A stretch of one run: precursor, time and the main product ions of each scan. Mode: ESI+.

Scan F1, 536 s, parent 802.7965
(158.9658,14%)
(159.9700,10%)
(226.9518,100%)
(271.3096,10%)
(362.9297,40%)
(430.9123,20%)
(431.9233,14%)
(498.9037,25%)
(566.8921,15%)
(796.3896,10%)

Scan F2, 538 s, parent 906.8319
(158.9607,28%)
(226.9510,100%)
(227.9532,13%)
(294.9387,13%)
(362.9239,45%)
(498.9023,17%)
(566.8915,22%)
(634.8762,24%)
(702.8604,14%)
(770.8468,22%)

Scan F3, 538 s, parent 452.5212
(167.9667,8%)
(178.2251,10%)
(226.9402,13%)
(228.9595,8%)
(257.2681,10%)
(352.8197,8%)
(407.9188,8%)
(414.2664,8%)
(450.3606,9%)
(452.5169,100%)

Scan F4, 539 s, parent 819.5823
(226.9504,17%)
(362.9243,6%)
(430.9254,4%)
(493.2877,3%)
(498.9065,4%)
(503.4134,3%)
(595.3327,4%)
(809.9716,3%)
(816.7686,3%)
(819.5772,100%)

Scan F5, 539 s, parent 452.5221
(140.1399,10%)
(143.8586,11%)
(144.9828,11%)
(175.9077,9%)
(190.9815,8%)
(226.9852,8%)
(242.2845,9%)
(252.8784,9%)
(383.3028,10%)
(452.5174,100%)

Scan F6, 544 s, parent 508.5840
(162.9339,5%)
(170.9672,5%)
(240.2784,5%)
(254.2446,5%)
(282.3296,5%)
(371.1768,6%)
(406.2086,5%)
(506.1773,5%)
(506.5410,7%)
(508.5801,100%)

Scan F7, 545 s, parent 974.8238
(226.9498,100%)
(294.9377,29%)
(362.9256,33%)
(430.9157,34%)
(494.5672,17%)
(566.8826,12%)
(567.8918,10%)
(702.8505,29%)
(770.8427,13%)
(838.8444,19%)

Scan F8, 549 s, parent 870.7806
(158.9648,13%)
(226.9517,100%)
(362.9284,26%)
(430.9134,24%)
(431.9260,20%)
(498.9013,23%)
(566.8840,14%)
(592.2796,23%)
(593.2635,16%)
(867.5439,16%)

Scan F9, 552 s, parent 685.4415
(226.9513,1%)
(685.4370,100%)

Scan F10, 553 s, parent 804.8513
(146.1179,100%)
(147.0925,5%)
(147.1207,7%)
(158.9633,6%)
(226.9510,43%)
(362.9270,10%)
(430.9151,13%)
(498.8990,7%)
(566.8851,11%)
(634.8784,11%)

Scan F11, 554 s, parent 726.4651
(685.4363,100%)
(686.4381,45%)
(687.4410,12%)

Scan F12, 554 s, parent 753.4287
(226.9517,22%)
(320.8592,7%)
(498.9063,7%)
(685.4376,100%)
(686.4390,67%)
(687.4443,10%)
(688.4520,8%)
(709.3828,13%)
(711.3813,16%)
(712.3759,7%)

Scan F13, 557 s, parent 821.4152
(158.9657,20%)
(161.1084,22%)
(163.1210,11%)
(226.9519,41%)
(362.9251,24%)
(430.9116,14%)
(634.8651,9%)
(685.4328,98%)
(686.4354,66%)
(819.5800,100%)

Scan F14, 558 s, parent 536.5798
(140.9610,8%)
(216.9309,7%)
(226.9511,8%)
(284.2978,11%)
(285.3169,8%)
(352.8086,7%)
(440.1555,7%)
(506.5621,7%)
(529.3494,7%)
(536.5751,100%)

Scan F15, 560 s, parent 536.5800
(267.0905,9%)
(282.2725,7%)
(284.2923,9%)
(336.9308,7%)
(514.8741,7%)
(533.3217,7%)
(533.4556,8%)
(533.8281,8%)
(534.8356,8%)
(536.5756,100%)

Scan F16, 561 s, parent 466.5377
(207.1303,7%)
(226.9508,9%)
(232.9067,7%)
(242.2450,10%)
(257.2715,7%)
(261.1134,8%)
(311.2988,7%)
(430.9182,7%)
(464.5178,15%)
(466.5331,100%)

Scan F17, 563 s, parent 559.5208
(90.9807,9%)
(226.9490,10%)
(284.8131,9%)
(325.2273,9%)
(354.8004,9%)
(426.9364,10%)
(430.9265,10%)
(556.5786,10%)
(557.4368,16%)
(559.5177,100%)

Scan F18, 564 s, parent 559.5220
(158.9654,6%)
(204.0510,4%)
(216.9225,10%)
(226.9499,13%)
(313.3141,3%)
(352.8925,4%)
(516.5067,4%)
(556.8414,4%)
(557.5600,5%)
(559.5174,100%)

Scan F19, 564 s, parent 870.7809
(158.9603,22%)
(226.9502,100%)
(252.8848,18%)
(362.9230,32%)
(430.9118,38%)
(524.8304,17%)
(566.8800,27%)
(593.2763,14%)
(594.2820,14%)
(634.8849,12%)

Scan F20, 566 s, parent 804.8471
(146.1155,35%)
(158.9671,13%)
(226.9505,100%)
(362.9303,19%)
(430.9147,30%)
(498.8994,21%)
(499.9013,11%)
(522.5997,14%)
(566.8864,30%)
(634.8694,12%)

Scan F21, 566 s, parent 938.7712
(226.9513,100%)
(362.9298,19%)
(430.9123,17%)
(522.6002,15%)
(634.8812,20%)
(635.8883,14%)
(702.8646,16%)
(703.8685,15%)
(770.8420,24%)
(935.5381,17%)

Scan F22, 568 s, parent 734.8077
(158.9610,43%)
(226.9504,100%)
(362.9268,22%)
(430.9143,37%)
(431.9133,13%)
(474.3896,11%)
(498.9060,12%)
(522.6042,24%)
(634.8649,14%)
(732.8233,18%)

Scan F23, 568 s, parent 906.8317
(158.9631,15%)
(226.9527,100%)
(362.9247,34%)
(430.9120,25%)
(498.9029,26%)
(566.8887,29%)
(634.8724,36%)
(702.8621,24%)
(770.8558,33%)
(838.8383,28%)

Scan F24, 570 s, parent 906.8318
(226.9518,100%)
(294.9357,13%)
(362.9254,32%)
(430.9115,18%)
(494.5681,11%)
(498.8996,21%)
(566.8904,27%)
(634.8754,27%)
(702.8639,37%)
(770.8452,39%)

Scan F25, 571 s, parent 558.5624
(158.9638,8%)
(203.1794,8%)
(226.9537,22%)
(227.9552,7%)
(284.8267,8%)
(294.3641,10%)
(362.9331,8%)
(516.5146,10%)
(555.8436,9%)
(558.5584,100%)

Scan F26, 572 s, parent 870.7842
(226.9512,100%)
(294.9336,14%)
(430.9175,44%)
(494.2684,21%)
(498.9030,18%)
(533.2634,13%)
(566.8942,30%)
(593.2753,16%)
(702.8831,13%)
(867.5499,15%)

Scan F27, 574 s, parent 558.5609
(162.9364,9%)
(230.9274,9%)
(271.9065,11%)
(352.8992,9%)
(355.0289,10%)
(402.3545,12%)
(489.9780,9%)
(525.3137,9%)
(555.3426,9%)
(558.5563,100%)

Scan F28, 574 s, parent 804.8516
(146.1190,16%)
(158.9635,18%)
(226.9493,100%)
(227.9651,9%)
(362.9258,14%)
(430.9163,31%)
(498.8972,30%)
(566.8915,11%)
(624.3173,10%)
(801.7003,13%)

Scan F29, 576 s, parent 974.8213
(158.9627,23%)
(226.9521,100%)
(227.9523,17%)
(362.9268,38%)
(430.9100,41%)
(566.8826,23%)
(634.8664,18%)
(702.8632,20%)
(770.8494,29%)
(838.8273,29%)

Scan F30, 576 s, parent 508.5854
(178.0949,67%)
(181.2187,75%)
(242.9293,66%)
(256.3031,70%)
(294.9341,86%)
(314.8165,73%)
(371.1627,66%)
(374.8821,78%)
(456.8503,77%)
(506.5616,100%)

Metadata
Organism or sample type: Cyanobacteria
MS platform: maXis
Preparation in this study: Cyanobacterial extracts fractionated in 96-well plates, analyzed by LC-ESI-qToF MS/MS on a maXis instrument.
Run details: method: LC-ESI-qToF MS/MS, maXis
Dataset: Cyanobacteria
